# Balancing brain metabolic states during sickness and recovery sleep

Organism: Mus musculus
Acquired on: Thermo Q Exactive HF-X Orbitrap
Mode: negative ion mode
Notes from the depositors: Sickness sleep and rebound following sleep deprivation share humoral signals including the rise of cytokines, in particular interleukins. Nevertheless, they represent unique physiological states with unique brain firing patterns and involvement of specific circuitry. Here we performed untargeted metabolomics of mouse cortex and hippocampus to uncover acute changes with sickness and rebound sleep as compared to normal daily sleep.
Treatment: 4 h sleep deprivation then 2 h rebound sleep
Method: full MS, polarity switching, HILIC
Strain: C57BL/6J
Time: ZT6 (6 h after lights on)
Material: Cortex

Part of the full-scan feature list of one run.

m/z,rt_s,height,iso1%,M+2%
84.009,726,1.7e6,-,-
234.936,726,6.4e5,-,-
143.108,728,3.4e6,-,-
156.950,728,7.3e5,-,-
350.974,728,3.5e5,-,-
121.029,729,4.3e6,-,-
93.034,729,3.9e6,-,-
138.020,729,3.9e6,-,-
87.045,729,3.4e6,-,-
219.175,729,3.4e6,-,-
156.962,729,6.5e5,-,-
350.910,729,5.5e5,-,-
129.039,729,3.4e5,-,-
73.029,731,2.1e6,-,-
236.912,732,1.0e6,-,-
174.937,733,2.1e6,-,-
174.964,733,7.8e5,-,-
102.064,733,3.2e5,-,-
121.029,734,4.0e6,-,-
129.092,734,2.7e6,-,-
156.930,734,6.8e5,-,-
350.869,734,3.8e5,-,-
234.936,735,5.9e5,-,-
327.840,735,2.9e5,-,-
101.061,736,4.6e6,-,-
174.970,736,5.0e5,-,-
207.103,736,3.6e5,-,-
121.029,737,4.0e6,-,-
96.970,737,2.1e6,-,-
174.962,737,1.6e6,-,-
275.882,737,1.1e6,22,-
174.999,737,3.3e5,-,-
724.818,737,3.1e5,-,-
272.887,738,5.2e5,-,-
174.975,740,2.1e6,-,-
350.973,740,3.7e5,-,-
121.029,741,4.0e6,-,-
84.009,741,1.9e6,-,-
178.915,744,9.4e5,-,-
166.994,745,1.4e6,-,-
358.838,745,5.5e5,-,-
101.061,746,4.4e6,-,-
93.034,746,4.2e6,-,-
138.020,746,3.6e6,-,-
143.108,746,3.5e6,-,-
219.175,746,3.5e6,-,-
336.869,746,2.7e6,-,-
96.970,746,2.5e6,-,-
174.952,746,1.9e6,-,-
84.009,746,1.8e6,-,-
129.092,749,2.5e6,-,-
512.832,749,6.9e5,-,-
350.910,749,5.6e5,-,-
219.175,750,3.4e6,-,-
174.952,750,2.3e6,-,-
890.787,750,3.6e5,-,-
165.041,750,3.5e5,-,-
101.061,751,4.3e6,-,-
121.029,752,4.2e6,-,-
138.020,752,4.0e6,-,-
143.108,752,3.5e6,-,-
174.976,752,1.1e6,-,-
156.930,752,5.4e5,-,-
174.978,752,4.9e5,-,-
176.961,753,2.8e6,-,-
73.029,753,2.2e6,-,-
174.937,753,1.8e6,-,-
350.909,753,5.5e5,-,-
174.969,753,4.1e5,-,-
350.866,753,3.6e5,-,-
106.041,753,3.0e5,-,-
84.009,755,1.8e6,-,-
156.943,755,5.4e5,-,-
174.915,755,2.9e5,-,-
93.034,756,4.2e6,8,-
96.970,756,2.3e6,-,-
156.930,757,5.4e5,-,-
138.020,760,3.8e6,-,-
171.139,760,1.8e6,-,-
176.961,761,3.0e6,-,-
129.092,761,2.9e6,-,-
73.029,761,1.9e6,6,-
96.960,761,6.2e5,-,-
166.994,762,1.2e6,-,-
496.026,762,8.5e5,-,-
320.062,762,8.4e5,18,-
302.052,762,3.6e5,-,-
129.092,763,2.8e6,-,-
174.977,763,6.3e5,-,-
174.952,764,1.8e6,-,-
802.805,764,3.0e5,-,-
138.020,766,3.5e6,-,-
121.029,768,4.2e6,-,-
87.045,768,3.4e6,-,-
84.009,768,1.8e6,-,-
157.123,769,4.6e6,-,-
73.029,769,1.9e6,-,-
89.024,769,1.0e6,-,-
358.906,769,8.3e5,-,-
237.908,769,7.9e5,-,-
